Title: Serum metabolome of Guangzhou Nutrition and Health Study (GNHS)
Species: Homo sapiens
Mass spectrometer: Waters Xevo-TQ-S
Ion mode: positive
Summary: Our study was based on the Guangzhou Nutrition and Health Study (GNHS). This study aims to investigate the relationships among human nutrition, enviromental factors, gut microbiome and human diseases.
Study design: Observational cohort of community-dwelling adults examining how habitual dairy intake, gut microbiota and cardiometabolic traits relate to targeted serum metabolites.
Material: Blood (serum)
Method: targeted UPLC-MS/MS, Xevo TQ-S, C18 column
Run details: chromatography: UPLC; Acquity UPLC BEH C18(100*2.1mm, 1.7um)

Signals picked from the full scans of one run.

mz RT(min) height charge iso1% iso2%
406.990 4.39 1.0e6 - - -
131.900 4.39 7.6e3 - - -
404.100 4.40 3.5e5 - - -
362.100 4.41 7.7e3 - - -
331.100 4.43 7.0e3 - - -
324.000 4.44 7.9e3 - - -
131.900 4.45 9.7e3 - - -
309.100 4.47 1.1e4 - - -
318.100 4.49 1.5e4 - - -
432.000 4.51 3.2e3 - - -
324.100 4.51 3.7e4 - - -
324.000 4.52 6.7e4 - - -
131.900 4.53 2.2e4 - - -
290.000 4.58 2.6e4 - - -
324.100 4.60 6.3e3 - - -
309.100 4.61 4.0e5 - - -
489.200 4.65 2.3e4 - - -
131.900 4.65 8.3e3 - - -
406.990 4.66 1.3e4 - - -
318.100 4.67 3.0e5 - - -
432.000 4.68 8.1e3 - - -
296.000 4.69 3.3e4 - - -
324.100 4.70 2.0e4 - - -
404.100 4.70 5.2e3 - - -
432.000 4.72 1.1e4 - - -
367.200 4.74 2.2e3 - - -
331.100 4.75 2.4e3 - - -
309.100 4.76 1.7e4 - - -
344.100 4.77 1.3e4 - - -
367.200 4.78 6.6e3 - - -
432.000 4.78 1.4e4 - - -
404.100 4.78 3.8e3 - - -
290.000 4.79 9.2e3 - - -
324.000 4.80 7.1e4 - - -
324.100 4.81 2.8e4 - - -
432.000 4.82 1.8e4 - - -
309.100 4.83 2.3e4 - - -
296.000 4.83 5.0e3 - - -
518.200 4.84 4.2e4 - - -
131.900 4.84 1.5e4 - - -
318.100 4.89 5.2e4 - - -
362.100 4.90 3.0e4 - - -
406.990 4.90 4.6e3 - - -
309.100 4.92 1.4e4 - - -
404.100 4.92 6.4e3 - - -
309.100 4.98 1.3e4 - - -
